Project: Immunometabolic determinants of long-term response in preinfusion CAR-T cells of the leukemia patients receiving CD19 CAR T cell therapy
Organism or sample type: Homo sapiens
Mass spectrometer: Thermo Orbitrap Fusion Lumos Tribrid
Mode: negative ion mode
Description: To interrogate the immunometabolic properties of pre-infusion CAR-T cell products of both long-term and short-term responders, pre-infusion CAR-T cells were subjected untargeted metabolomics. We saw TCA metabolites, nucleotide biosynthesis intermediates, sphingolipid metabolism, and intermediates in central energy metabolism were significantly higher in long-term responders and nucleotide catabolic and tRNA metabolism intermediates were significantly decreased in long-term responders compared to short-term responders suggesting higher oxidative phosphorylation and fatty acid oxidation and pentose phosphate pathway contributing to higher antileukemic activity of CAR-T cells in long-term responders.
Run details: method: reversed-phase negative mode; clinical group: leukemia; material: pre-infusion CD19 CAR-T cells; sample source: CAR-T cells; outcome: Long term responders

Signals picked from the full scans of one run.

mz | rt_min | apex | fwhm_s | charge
544.9786 | 1.05 | 1.2e5 | 5 | -
565.0137 | 1.05 | 1.1e5 | 3 | -
184.9870 | 1.05 | 8.0e4 | 4 | -
467.0364 | 1.05 | 7.9e4 | 3 | -
100.9340 | 1.05 | 7.8e4 | 6 | -
124.9918 | 1.05 | 5.6e4 | 4 | -
627.9540 | 1.06 | 9.0e4 | 4 | -
339.0944 | 1.06 | 8.3e4 | 5 | -
576.9896 | 1.06 | 7.5e4 | 4 | -
136.9182 | 1.08 | 3.5e5 | 3 | -
197.7988 | 1.08 | 3.3e5 | 7 | -
197.8008 | 1.08 | 3.2e5 | 8 | -
345.0809 | 1.08 | 2.6e5 | 2 | -
112.9997 | 1.08 | 2.5e5 | 3 | -
195.8034 | 1.08 | 2.5e5 | 10 | -
181.8398 | 1.08 | 2.2e5 | 4 | -
316.7086 | 1.08 | 2.2e5 | 5 | -
215.0338 | 1.08 | 1.5e5 | 3 | -
305.8175 | 1.08 | 1.4e5 | 10 | -
164.8399 | 1.08 | 1.4e5 | 12 | -
371.0846 | 1.08 | 1.4e5 | 5 | -
199.7957 | 1.08 | 1.4e5 | 6 | -
188.8668 | 1.08 | 1.3e5 | 5 | -
318.7052 | 1.08 | 1.2e5 | 6 | -
195.8261 | 1.08 | 1.1e5 | 6 | -
314.7112 | 1.08 | 1.1e5 | 7 | -
297.7345 | 1.08 | 1.0e5 | 4 | -
222.8428 | 1.08 | 1.0e5 | 12 | -
300.0495 | 1.08 | 9.5e4 | 7 | -
165.8446 | 1.08 | 9.3e4 | 4 | -
497.0238 | 1.08 | 9.2e4 | 6 | -
416.8292 | 1.08 | 8.7e4 | 3 | -
367.0625 | 1.08 | 8.6e4 | 3 | -
284.8435 | 1.08 | 8.3e4 | 8 | -
224.8404 | 1.08 | 7.9e4 | 5 | -
211.8313 | 1.08 | 7.9e4 | 7 | -
166.8367 | 1.08 | 7.5e4 | 8 | -
210.8424 | 1.08 | 7.0e4 | 6 | -
343.7919 | 1.08 | 6.5e4 | 2 | -
590.9380 | 1.08 | 6.5e4 | 5 | -
171.0076 | 1.08 | 5.8e4 | 3 | -
117.9291 | 1.09 | 3.6e5 | 6 | -
480.1854 | 1.09 | 2.8e5 | 2 | -
202.4725 | 1.09 | 2.3e5 | 6 | -
196.8442 | 1.09 | 1.8e5 | 4 | -
523.0788 | 1.09 | 1.3e5 | 4 | -
178.2939 | 1.09 | 1.1e5 | 9 | -
126.9055 | 1.10 | 1.0e5 | 3 | -
127.0154 | 1.10 | 8.2e4 | 6 | -
112.9861 | 1.13 | 2.0e5 | 7 | -
354.8293 | 1.13 | 7.7e4 | 4 | -
414.7852 | 1.13 | 6.5e4 | 6 | -
281.7912 | 1.13 | 6.4e4 | 7 | -
278.8593 | 1.13 | 6.2e4 | 7 | -
472.7438 | 1.13 | 5.4e4 | 4 | -
268.8019 | 1.14 | 1.6e5 | 4 | -
392.8030 | 1.14 | 1.3e5 | 7 | -
270.7990 | 1.14 | 9.7e4 | 4 | -
294.8257 | 1.14 | 9.3e4 | 8 | -
266.8051 | 1.14 | 9.0e4 | 6 | -
256.0606 | 1.14 | 8.1e4 | 6 | -
292.8284 | 1.14 | 7.2e4 | 7 | -
412.7882 | 1.14 | 6.7e4 | 7 | -
397.7090 | 1.14 | 6.5e4 | 6 | -
136.9182 | 1.15 | 2.6e5 | 6 | -
112.9997 | 1.15 | 2.5e5 | 7 | -
197.8009 | 1.15 | 2.0e5 | 5 | -
195.8040 | 1.15 | 1.6e5 | 4 | -
330.8026 | 1.15 | 1.4e5 | 4 | -
236.8669 | 1.15 | 1.3e5 | 8 | -
339.7501 | 1.15 | 1.2e5 | 4 | -
328.8056 | 1.15 | 1.1e5 | 7 | -
341.7945 | 1.15 | 9.6e4 | 6 | -
254.8542 | 1.15 | 7.4e4 | 4 | -
388.7617 | 1.15 | 7.3e4 | 6 | -
332.7994 | 1.15 | 7.0e4 | 4 | -
352.7844 | 1.15 | 6.6e4 | 5 | -
197.8957 | 1.15 | 6.6e4 | 9 | -
341.7468 | 1.15 | 5.9e4 | 7 | -
394.7998 | 1.15 | 5.4e4 | 5 | -
587.0315 | 1.16 | 3.1e5 | 4 | 1
447.0645 | 1.16 | 2.2e5 | 3 | -
152.0030 | 1.16 | 1.7e5 | 4 | -
337.7530 | 1.16 | 9.6e4 | 8 | -
316.8549 | 1.16 | 9.1e4 | 9 | -
469.0459 | 1.16 | 9.0e4 | 2 | -
653.9390 | 1.16 | 7.7e4 | 4 | -
539.1402 | 1.16 | 7.5e4 | 5 | -
685.0093 | 1.16 | 7.1e4 | 4 | -
338.8367 | 1.16 | 6.7e4 | 6 | -
276.8359 | 1.16 | 6.6e4 | 4 | -
363.7765 | 1.16 | 6.5e4 | 6 | -
706.9906 | 1.16 | 5.7e4 | 4 | -
361.7322 | 1.16 | 5.3e4 | 4 | -
347.0763 | 1.18 | 7.3e4 | 5 | -
498.7043 | 1.18 | 6.7e4 | 3 | -
334.7953 | 1.18 | 6.0e4 | 4 | -
174.8879 | 1.19 | 2.4e5 | 6 | -
118.9272 | 1.19 | 1.8e5 | 10 | -
186.8660 | 1.19 | 1.5e5 | 18 | -
226.0857 | 1.19 | 1.1e5 | 3 | -
206.0600 | 1.19 | 1.0e5 | 2 | -
617.9611 | 1.19 | 8.5e4 | 4 | -
176.8848 | 1.19 | 8.3e4 | 7 | -
233.8611 | 1.19 | 7.7e4 | 3 | -
136.0079 | 1.19 | 5.9e4 | 3 | -
127.8705 | 1.20 | 3.8e5 | 27 | -
159.8607 | 1.20 | 2.9e5 | 6 | -
114.9345 | 1.20 | 2.6e5 | 5 | -
161.8503 | 1.20 | 2.6e5 | 21 | -
163.8475 | 1.20 | 2.3e5 | 6 | -
231.8639 | 1.20 | 2.1e5 | 4 | -
203.8432 | 1.20 | 1.1e5 | 20 | -
122.0251 | 1.20 | 1.0e5 | 26 | -
126.8813 | 1.20 | 1.0e5 | 27 | -
557.0018 | 1.20 | 2.1e5 | 4 | -
442.0045 | 1.20 | 1.3e5 | 4 | -
617.0049 | 1.20 | 1.2e5 | 5 | -
241.7939 | 1.20 | 1.1e5 | 18 | -
420.0229 | 1.20 | 1.1e5 | 5 | -
382.0011 | 1.20 | 6.5e4 | 3 | -
614.9607 | 1.20 | 6.4e4 | 3 | -
679.0045 | 1.20 | 5.9e4 | 4 | -
576.9869 | 1.20 | 5.8e4 | 4 | -
523.9335 | 1.20 | 5.5e4 | 5 | -
612.9626 | 1.20 | 5.3e4 | 4 | -
587.9313 | 1.20 | 5.2e4 | 5 | -
555.0042 | 1.21 | 2.6e5 | 5 | -
493.0041 | 1.21 | 2.2e5 | 5 | -
380.0041 | 1.21 | 2.2e5 | 4 | -
495.0013 | 1.21 | 1.7e5 | 4 | -
201.3519 | 1.21 | 1.5e5 | 6 | -
202.8095 | 1.21 | 1.4e5 | 6 | -
178.2946 | 1.21 | 7.8e4 | 4 | -
736.1382 | 1.22 | 3.4e5 | 3 | 1
112.9995 | 1.22 | 3.1e5 | 4 | -
409.0973 | 1.22 | 3.1e5 | 4 | -
751.2145 | 1.22 | 2.8e5 | 3 | -
505.9459 | 1.22 | 2.3e5 | 3 | -
839.1629 | 1.22 | 2.3e5 | 3 | -
527.9751 | 1.22 | 1.9e5 | 4 | 1
399.0684 | 1.22 | 1.8e5 | 3 | -
741.1855 | 1.22 | 1.8e5 | 4 | -
772.1155 | 1.22 | 1.7e5 | 3 | -
433.0042 | 1.22 | 1.7e5 | 4 | -
699.2217 | 1.22 | 1.7e5 | 4 | -
503.0331 | 1.22 | 1.7e5 | 4 | -
787.1911 | 1.22 | 1.6e5 | 3 | -
385.0996 | 1.22 | 1.5e5 | 3 | -
126.9054 | 1.22 | 1.4e5 | 18 | -
428.0023 | 1.22 | 1.3e5 | 4 | -
519.0276 | 1.22 | 1.2e5 | 4 | -
794.0969 | 1.22 | 1.2e5 | 3 | -
722.1213 | 1.22 | 1.1e5 | 3 | -
537.0637 | 1.22 | 1.1e5 | 4 | -
808.2860 | 1.22 | 1.1e5 | 9 | -
523.0907 | 1.22 | 1.1e5 | 3 | -
421.9708 | 1.22 | 1.0e5 | 4 | -
835.1202 | 1.22 | 1.0e5 | 3 | -
841.1607 | 1.22 | 1.0e5 | 3 | -
470.9791 | 1.22 | 8.8e4 | 4 | -
837.1181 | 1.22 | 8.4e4 | 3 | -
579.2091 | 1.22 | 8.3e4 | 3 | -
529.0564 | 1.22 | 8.1e4 | 4 | -
498.9933 | 1.22 | 8.0e4 | 3 | -
477.0849 | 1.22 | 8.0e4 | 4 | -
375.0710 | 1.22 | 7.8e4 | 4 | -
781.1616 | 1.22 | 7.4e4 | 3 | -
488.9638 | 1.22 | 6.8e4 | 4 | -
901.1641 | 1.22 | 6.5e4 | 2 | -
508.0775 | 1.22 | 6.5e4 | 3 | -
463.9796 | 1.22 | 6.5e4 | 4 | -
509.0207 | 1.22 | 6.0e4 | 4 | -
490.9628 | 1.22 | 5.6e4 | 3 | -
515.0587 | 1.22 | 5.6e4 | 4 | -
897.1216 | 1.22 | 5.6e4 | 3 | -
526.9383 | 1.22 | 5.5e4 | 4 | -
784.1212 | 1.22 | 5.3e4 | 3 | -
390.0327 | 1.22 | 5.0e4 | 4 | -
202.4720 | 1.23 | 3.0e5 | 4 | -
201.0718 | 1.23 | 1.4e5 | 6 | -
111.0203 | 1.23 | 1.2e5 | 9 | -
116.9312 | 1.23 | 6.9e4 | 8 | -
457.0518 | 1.23 | 6.8e4 | 3 | -
429.0591 | 1.24 | 3.9e5 | 3 | -
114.9343 | 1.24 | 2.6e5 | 3 | -
152.0027 | 1.24 | 1.8e5 | 3 | -
513.0614 | 1.24 | 1.7e5 | 4 | -
517.0047 | 1.24 | 1.4e5 | 3 | -
308.0994 | 1.24 | 1.4e5 | 9 | -
487.9568 | 1.24 | 1.2e5 | 4 | -
549.9576 | 1.24 | 1.2e5 | 5 | -
469.9693 | 1.24 | 1.1e5 | 4 | -
497.9859 | 1.24 | 1.1e5 | 5 | -
508.0144 | 1.24 | 1.0e5 | 4 | -
505.0304 | 1.24 | 9.5e4 | 4 | -
632.2056 | 1.24 | 9.0e4 | 4 | -
861.1436 | 1.24 | 7.8e4 | 3 | -
550.9631 | 1.24 | 7.3e4 | 4 | -
279.7676 | 1.24 | 7.2e4 | 14 | -
529.9236 | 1.24 | 7.1e4 | 4 | -
585.9333 | 1.24 | 6.7e4 | 4 | -
489.9536 | 1.24 | 6.6e4 | 4 | -
589.9751 | 1.24 | 6.5e4 | 5 | -
552.9606 | 1.24 | 5.8e4 | 4 | -
215.9048 | 1.24 | 5.7e4 | 16 | -
557.0816 | 1.24 | 5.6e4 | 3 | -
134.8656 | 1.24 | 5.3e4 | 25 | -
162.8426 | 1.24 | 5.1e4 | 7 | -
202.1025 | 1.25 | 3.7e5 | 5 | -
507.0741 | 1.25 | 2.7e5 | 4 | -
491.9984 | 1.25 | 1.8e5 | 5 | -
402.0118 | 1.25 | 1.6e5 | 18 | -
679.1954 | 1.25 | 1.1e5 | 2 | -
525.9313 | 1.25 | 7.6e4 | 4 | -
560.9924 | 1.25 | 5.8e4 | 4 | -
203.7981 | 1.25 | 5.4e4 | 8 | -
201.6825 | 1.26 | 2.7e5 | 3 | -
290.0887 | 1.26 | 5.2e4 | 3 | -
970.1736 | 1.27 | 9.4e4 | 3 | -
188.8666 | 1.27 | 7.7e4 | 11 | -
277.7709 | 1.27 | 7.6e4 | 12 | -
129.8675 | 1.27 | 7.3e4 | 25 | -
343.9954 | 1.27 | 5.8e4 | 6 | -
665.0710 | 1.27 | 5.1e4 | 3 | -
726.0352 | 1.28 | 1.8e5 | 4 | -
694.9644 | 1.28 | 1.7e5 | 4 | 1
686.0161 | 1.28 | 1.6e5 | 4 | 1
125.0012 | 1.28 | 1.3e5 | 4 | -
748.0166 | 1.28 | 1.2e5 | 4 | -
473.5929 | 1.28 | 9.3e4 | 3 | 2
696.0451 | 1.28 | 8.9e4 | 3 | -
529.9465 | 1.28 | 6.9e4 | 3 | -
597.9354 | 1.28 | 6.4e4 | 4 | -
707.9993 | 1.28 | 5.5e4 | 3 | -
726.9756 | 1.28 | 5.4e4 | 4 | -
202.0540 | 1.29 | 2.6e5 | 2 | -
135.9023 | 1.30 | 2.0e5 | 4 | -
187.8740 | 1.30 | 1.2e5 | 18 | -
243.7908 | 1.30 | 8.3e4 | 18 | -
172.8681 | 1.30 | 6.9e4 | 26 | -
197.7986 | 1.30 | 5.3e4 | 4 | -
213.8730 | 1.30 | 5.1e4 | 4 | -
716.9450 | 1.30 | 5.0e4 | 5 | -
197.9036 | 1.30 | 2.7e5 | 13 | -
112.9995 | 1.30 | 2.6e5 | 4 | -
170.8713 | 1.30 | 1.1e5 | 27 | -
102.9571 | 1.30 | 9.7e4 | 11 | -
128.8783 | 1.30 | 7.7e4 | 21 | -
136.8948 | 1.30 | 7.0e4 | 12 | -
274.8876 | 1.30 | 6.6e4 | 7 | -
123.0090 | 1.30 | 5.6e4 | 20 | -
244.8979 | 1.30 | 5.1e4 | 4 | -
254.8534 | 1.30 | 5.1e4 | 9 | -
118.9271 | 1.31 | 1.6e5 | 4 | -
309.8801 | 1.31 | 7.3e4 | 12 | -
233.8605 | 1.31 | 6.0e4 | 12 | -
236.8874 | 1.31 | 5.1e4 | 15 | -
202.0580 | 1.32 | 3.8e5 | 4 | -
164.9574 | 1.32 | 3.6e5 | 20 | -
241.8925 | 1.32 | 3.2e5 | 13 | -
114.9343 | 1.32 | 2.9e5 | 17 | -
227.8946 | 1.32 | 2.3e5 | 13 | -
220.8147 | 1.32 | 1.6e5 | 3 | -
218.8176 | 1.32 | 1.5e5 | 3 | -
189.8710 | 1.32 | 9.0e4 | 18 | -
199.9007 | 1.32 | 8.1e4 | 18 | -
223.9016 | 1.32 | 5.7e4 | 13 | -
184.9167 | 1.32 | 5.1e4 | 9 | -
113.0247 | 1.33 | 6.9e4 | 31 | -
610.9769 | 1.34 | 2.3e5 | 6 | 1
255.8226 | 1.34 | 1.9e5 | 17 | -
514.9110 | 1.34 | 1.3e5 | 11 | -
212.9548 | 1.34 | 1.1e5 | 4 | -
448.0047 | 1.34 | 1.1e5 | 11 | -
338.9893 | 1.34 | 9.6e4 | 21 | -
678.0242 | 1.34 | 8.9e4 | 4 | -
191.0201 | 1.34 | 8.4e4 | 6 | -
646.9541 | 1.34 | 8.2e4 | 4 | 1
638.0068 | 1.34 | 6.7e4 | 4 | -
496.9450 | 1.34 | 6.3e4 | 10 | -
283.9029 | 1.34 | 6.1e4 | 5 | -
576.9116 | 1.34 | 5.6e4 | 10 | -
616.0240 | 1.34 | 5.3e4 | 3 | -
257.8796 | 1.35 | 1.1e5 | 4 | -
115.0039 | 1.36 | 3.3e5 | 3 | -
257.8196 | 1.36 | 1.8e5 | 17 | -
221.9027 | 1.36 | 1.6e5 | 4 | -
190.9735 | 1.36 | 1.6e5 | 4 | -
232.9397 | 1.36 | 1.4e5 | 4 | -
252.9735 | 1.36 | 1.2e5 | 4 | -
222.9840 | 1.36 | 9.4e4 | 4 | -
289.0182 | 1.36 | 9.3e4 | 3 | -
274.9555 | 1.36 | 8.3e4 | 4 | -
272.9324 | 1.36 | 8.1e4 | 4 | -
259.8764 | 1.36 | 6.4e4 | 3 | -
177.9132 | 1.36 | 5.8e4 | 5 | -
222.9103 | 1.36 | 5.3e4 | 4 | -
231.9318 | 1.37 | 2.1e5 | 9 | -
201.6823 | 1.37 | 1.4e5 | 3 | -
604.0713 | 1.37 | 1.1e5 | 5 | 1
136.9100 | 1.37 | 9.7e4 | 23 | -
187.9420 | 1.37 | 9.4e4 | 6 | -
546.9222 | 1.37 | 6.5e4 | 10 | -
259.8165 | 1.37 | 6.3e4 | 15 | -
192.9704 | 1.37 | 5.2e4 | 4 | -
199.0026 | 1.38 | 7.3e4 | 4 | -
166.9754 | 1.38 | 6.2e4 | 4 | -
180.9000 | 1.39 | 1.5e5 | 21 | -
166.0182 | 1.41 | 2.9e5 | 3 | -
342.8254 | 1.41 | 8.5e4 | 11 | -
307.8565 | 1.41 | 7.4e4 | 8 | -
251.8225 | 1.41 | 7.2e4 | 14 | -
221.8424 | 1.41 | 6.0e4 | 16 | -
200.9670 | 1.42 | 5.5e4 | 17 | -
371.9016 | 1.42 | 5.4e4 | 11 | -
219.8631 | 1.43 | 9.9e4 | 18 | -
420.8417 | 1.43 | 7.0e4 | 10 | -
150.0424 | 1.44 | 7.2e4 | 3 | -
201.6855 | 1.45 | 1.5e5 | 11 | -
146.0461 | 1.45 | 1.4e5 | 5 | -
261.8513 | 1.45 | 1.4e5 | 12 | -
352.8542 | 1.45 | 1.3e5 | 11 | -
202.4714 | 1.45 | 7.1e4 | 3 | -
410.8131 | 1.45 | 6.2e4 | 10 | -
135.9022 | 1.45 | 2.3e5 | 6 | -
421.9464 | 1.45 | 2.1e5 | 3 | -
119.9077 | 1.45 | 1.2e5 | 9 | -
122.0249 | 1.45 | 1.2e5 | 142 | -
163.8978 | 1.45 | 1.2e5 | 11 | -
126.9052 | 1.45 | 1.2e5 | 45 | -
219.8460 | 1.45 | 1.0e5 | 18 | -
563.9530 | 1.45 | 6.5e4 | 3 | -
138.0198 | 1.45 | 5.8e4 | 186 | -
489.9345 | 1.45 | 5.5e4 | 3 | -
213.8736 | 1.45 | 5.5e4 | 11 | -
112.9994 | 1.46 | 2.7e5 | 10 | -
275.0888 | 1.46 | 1.9e5 | 3 | -
202.0456 | 1.46 | 1.5e5 | 6 | -
127.0151 | 1.46 | 1.4e5 | 46 | -
111.0202 | 1.46 | 1.3e5 | 22 | -
462.9472 | 1.46 | 6.8e4 | 3 | -
412.9246 | 1.46 | 6.0e4 | 3 | -
380.9878 | 1.47 | 3.9e5 | 4 | 1
422.9543 | 1.47 | 3.7e5 | 4 | 1
391.0167 | 1.47 | 3.2e5 | 4 | 1
345.0110 | 1.47 | 3.0e5 | 4 | 1
284.9637 | 1.47 | 2.6e5 | 5 | -
286.9608 | 1.47 | 2.4e5 | 6 | -
421.0062 | 1.47 | 2.2e5 | 4 | 1
442.9881 | 1.47 | 2.1e5 | 4 | -
202.4753 | 1.47 | 1.6e5 | 5 | -
412.9985 | 1.47 | 1.5e5 | 4 | -
402.9696 | 1.47 | 1.3e5 | 4 | -
647.0662 | 1.47 | 1.3e5 | 3 | -
411.9176 | 1.47 | 1.2e5 | 5 | -
242.0787 | 1.47 | 6.2e4 | 3 | -
135.8950 | 1.47 | 5.7e4 | 6 | -
280.0231 | 1.47 | 5.2e4 | 3 | -
501.0704 | 1.48 | 2.2e5 | 4 | 1
136.8919 | 1.48 | 1.7e5 | 6 | -
321.0163 | 1.48 | 9.9e4 | 6 | 1
569.0578 | 1.48 | 9.2e4 | 4 | 1
310.9874 | 1.48 | 8.2e4 | 5 | -
406.1272 | 1.48 | 6.4e4 | 3 | -
141.9128 | 1.49 | 3.2e5 | 5 | -
473.2977 | 1.49 | 3.0e5 | 3 | 1
225.0546 | 1.49 | 2.9e5 | 4 | -
427.2920 | 1.49 | 2.7e5 | 3 | 1
351.1768 | 1.49 | 2.2e5 | 4 | 1
124.1221 | 1.49 | 2.2e5 | 3 | -
259.0158 | 1.49 | 2.1e5 | 5 | -
604.0646 | 1.49 | 2.1e5 | 5 | 1
260.0235 | 1.49 | 2.0e5 | 4 | -
338.1397 | 1.49 | 1.9e5 | 3 | -
304.1786 | 1.49 | 1.9e5 | 3 | -
155.0465 | 1.49 | 1.6e5 | 3 | -
215.0256 | 1.49 | 1.4e5 | 4 | -
400.1399 | 1.49 | 1.4e5 | 4 | -
420.0989 | 1.49 | 1.2e5 | 4 | -
341.1478 | 1.49 | 1.1e5 | 4 | -
302.1629 | 1.49 | 1.1e5 | 3 | -
103.9203 | 1.49 | 1.1e5 | 5 | -
224.0469 | 1.49 | 8.7e4 | 4 | -
288.9581 | 1.49 | 8.6e4 | 5 | -
343.1441 | 1.49 | 8.6e4 | 4 | -
346.1733 | 1.49 | 7.8e4 | 3 | -
278.0603 | 1.49 | 7.0e4 | 5 | -
211.0388 | 1.49 | 6.9e4 | 3 | -
190.8890 | 1.49 | 5.6e4 | 20 | -
419.1644 | 1.49 | 5.4e4 | 4 | -
249.9949 | 1.49 | 5.4e4 | 4 | -
262.0209 | 1.49 | 5.3e4 | 4 | -
106.9438 | 1.49 | 5.2e4 | 6 | -
340.1367 | 1.49 | 5.2e4 | 3 | -
613.1405 | 1.50 | 1.8e5 | 4 | 1
416.1560 | 1.50 | 1.7e5 | 4 | 1
122.8944 | 1.50 | 1.5e5 | 16 | -
315.0504 | 1.50 | 1.1e5 | 5 | -
143.9098 | 1.50 | 1.1e5 | 5 | -
